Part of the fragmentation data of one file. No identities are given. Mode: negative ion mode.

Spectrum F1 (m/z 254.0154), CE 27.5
m/z:59.0138; ab:2
m/z:61.9883; ab:100

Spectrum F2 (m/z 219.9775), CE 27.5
m/z:59.0138; ab:8
m/z:61.9883; ab:100
m/z:160.8423; ab:1
m/z:219.9778; ab:5

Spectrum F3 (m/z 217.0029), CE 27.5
m/z:59.0138; ab:100
m/z:90.9714; ab:2
m/z:132.9820; ab:3
m/z:174.9923; ab:29
m/z:217.0028; ab:34

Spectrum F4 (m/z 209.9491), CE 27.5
m/z:61.9883; ab:100
m/z:209.9489; ab:44

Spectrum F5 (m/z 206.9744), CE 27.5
m/z:59.0137; ab:2
m/z:61.9883; ab:100
m/z:162.9849; ab:1
m/z:206.9743; ab:10

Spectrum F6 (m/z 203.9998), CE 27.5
m/z:59.0138; ab:6
m/z:60.0171; ab:3
m/z:61.9883; ab:100
m/z:204.0004; ab:1

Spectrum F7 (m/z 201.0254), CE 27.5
m/z:59.0138; ab:100
m/z:157.0356; ab:7
m/z:159.0153; ab:2
m/z:201.0254; ab:18

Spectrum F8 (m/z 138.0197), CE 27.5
m/z:94.0379; ab:1
m/z:108.0218; ab:50
m/z:109.0249; ab:1
m/z:138.0197; ab:100

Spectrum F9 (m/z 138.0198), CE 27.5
m/z:94.0380; ab:1
m/z:108.0217; ab:51
m/z:109.0250; ab:2
m/z:111.0087; ab:1
m/z:138.0197; ab:100

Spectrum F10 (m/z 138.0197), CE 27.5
m/z:94.0380; ab:3
m/z:108.0217; ab:52
m/z:109.0249; ab:1
m/z:111.0087; ab:1
m/z:138.0197; ab:100

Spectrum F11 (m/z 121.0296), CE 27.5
m/z:71.2720; ab:3
m/z:93.0343; ab:5
m/z:94.0299; ab:2
m/z:121.0296; ab:100

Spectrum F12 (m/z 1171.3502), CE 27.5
m/z:107.0138; ab:2
m/z:121.0295; ab:1
m/z:148.0165; ab:1
m/z:151.0036; ab:7
m/z:163.0038; ab:2
m/z:178.9985; ab:3
m/z:226.0269; ab:1
m/z:227.0348; ab:2
m/z:243.0297; ab:7
m/z:254.0219; ab:2
m/z:255.0297; ab:20
m/z:256.0337; ab:1
m/z:271.0246; ab:42
m/z:272.0295; ab:3
m/z:300.0273; ab:72
m/z:301.0345; ab:27
m/z:302.0387; ab:1
m/z:413.2336; ab:1
m/z:463.0882; ab:2
m/z:505.0983; ab:100
m/z:506.1016; ab:7
m/z:561.2337; ab:5

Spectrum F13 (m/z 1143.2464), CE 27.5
m/z:107.0139; ab:2
m/z:108.0217; ab:1
m/z:109.0296; ab:1
m/z:121.0295; ab:1
m/z:151.0037; ab:7
m/z:163.0036; ab:2
m/z:178.9986; ab:4
m/z:226.0269; ab:1
m/z:227.0348; ab:2
m/z:243.0297; ab:8
m/z:245.0446; ab:1
m/z:254.0221; ab:2
m/z:255.0297; ab:21
m/z:256.0338; ab:1
m/z:271.0246; ab:45
m/z:272.0294; ab:3
m/z:300.0273; ab:80
m/z:301.0346; ab:28
m/z:302.0387; ab:1
m/z:463.0873; ab:2
m/z:505.0985; ab:100
m/z:506.1017; ab:6

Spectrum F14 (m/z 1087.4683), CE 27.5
m/z:78.9590; ab:10
m/z:110.9853; ab:6
m/z:167.0114; ab:2
m/z:185.0219; ab:4
m/z:277.2170; ab:100
m/z:278.2203; ab:4
m/z:445.2359; ab:32
m/z:446.2377; ab:1
m/z:641.2253; ab:1
m/z:809.2462; ab:1
m/z:919.4498; ab:3
m/z:1087.4680; ab:34

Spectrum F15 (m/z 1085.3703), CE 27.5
m/z:107.0140; ab:1
m/z:121.0295; ab:1
m/z:151.0036; ab:8
m/z:163.0036; ab:1
m/z:178.9985; ab:4
m/z:227.0347; ab:2
m/z:243.0297; ab:5
m/z:254.0219; ab:1
m/z:255.0296; ab:17
m/z:256.0336; ab:1
m/z:271.0246; ab:33
m/z:272.0287; ab:4
m/z:300.0273; ab:69
m/z:301.0341; ab:32
m/z:302.0359; ab:4
m/z:609.1455; ab:100
m/z:610.1490; ab:14
m/z:611.1513; ab:8

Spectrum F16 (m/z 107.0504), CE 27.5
m/z:58.9694; ab:1
m/z:107.0503; ab:100

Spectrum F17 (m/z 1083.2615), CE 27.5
m/z:107.0139; ab:2
m/z:109.0294; ab:1
m/z:121.0297; ab:1
m/z:148.0166; ab:1
m/z:151.0037; ab:7
m/z:163.0038; ab:1
m/z:178.9986; ab:3
m/z:227.0346; ab:3
m/z:243.0296; ab:8
m/z:254.0217; ab:2
m/z:255.0298; ab:21
m/z:271.0246; ab:44
m/z:272.0298; ab:2
m/z:283.0239; ab:1
m/z:299.0197; ab:1
m/z:300.0273; ab:81
m/z:301.0347; ab:29
m/z:302.0374; ab:1
m/z:463.0882; ab:2
m/z:505.0985; ab:100
m/z:506.1014; ab:5
m/z:609.1455; ab:4

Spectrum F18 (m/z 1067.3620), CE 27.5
m/z:85.0295; ab:2
m/z:101.0245; ab:2
m/z:151.0035; ab:2
m/z:163.0037; ab:2
m/z:185.0606; ab:1
m/z:187.0399; ab:2
m/z:211.0400; ab:2
m/z:225.1493; ab:2
m/z:227.0349; ab:17
m/z:229.0504; ab:7
m/z:255.0297; ab:32
m/z:256.0360; ab:3
m/z:257.0455; ab:3
m/z:284.0325; ab:43
m/z:285.0401; ab:56
m/z:286.0434; ab:4
m/z:369.1919; ab:5
m/z:387.2026; ab:5
m/z:429.2130; ab:12
m/z:593.1507; ab:100
m/z:594.1533; ab:9
m/z:595.1560; ab:3

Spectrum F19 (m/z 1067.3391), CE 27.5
m/z:85.0294; ab:1
m/z:107.0139; ab:2
m/z:113.0243; ab:1
m/z:121.0295; ab:1
m/z:151.0036; ab:8
m/z:163.0038; ab:2
m/z:178.9986; ab:4
m/z:227.0350; ab:2
m/z:243.0296; ab:6
m/z:254.0221; ab:1
m/z:255.0297; ab:16
m/z:271.0246; ab:33
m/z:272.0303; ab:2
m/z:300.0272; ab:65
m/z:301.0348; ab:30
m/z:463.0879; ab:16
m/z:503.3225; ab:3
m/z:504.3256; ab:3
m/z:563.3439; ab:2
m/z:564.3479; ab:2
m/z:609.1243; ab:100
m/z:610.1277; ab:7

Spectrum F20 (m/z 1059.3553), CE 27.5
m/z:107.0139; ab:1
m/z:121.0294; ab:1
m/z:151.0036; ab:6
m/z:163.0033; ab:1
m/z:178.9984; ab:3
m/z:227.0353; ab:1
m/z:243.0297; ab:5
m/z:254.0220; ab:1
m/z:255.0296; ab:15
m/z:271.0246; ab:31
m/z:272.0300; ab:2
m/z:300.0272; ab:66
m/z:301.0346; ab:23
m/z:609.1456; ab:100
m/z:610.1490; ab:7

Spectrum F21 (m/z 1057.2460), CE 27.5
m/z:107.0138; ab:2
m/z:121.0296; ab:2
m/z:151.0037; ab:9
m/z:163.0036; ab:2
m/z:178.9987; ab:4
m/z:227.0349; ab:11
m/z:229.0506; ab:2
m/z:243.0296; ab:8
m/z:254.0211; ab:2
m/z:255.0297; ab:37
m/z:256.0351; ab:2
m/z:271.0246; ab:42
m/z:272.0296; ab:2
m/z:284.0325; ab:30
m/z:285.0400; ab:12
m/z:299.0198; ab:2
m/z:300.0273; ab:84
m/z:301.0349; ab:37
m/z:463.0880; ab:100
m/z:464.0916; ab:4
m/z:593.1508; ab:57
m/z:594.1539; ab:4

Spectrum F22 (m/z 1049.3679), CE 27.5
m/z:79.9573; ab:6
m/z:96.9601; ab:79
m/z:289.1113; ab:100
m/z:290.1143; ab:3

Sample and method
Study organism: Melia azedarach
Mass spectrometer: Q Exactive
Title: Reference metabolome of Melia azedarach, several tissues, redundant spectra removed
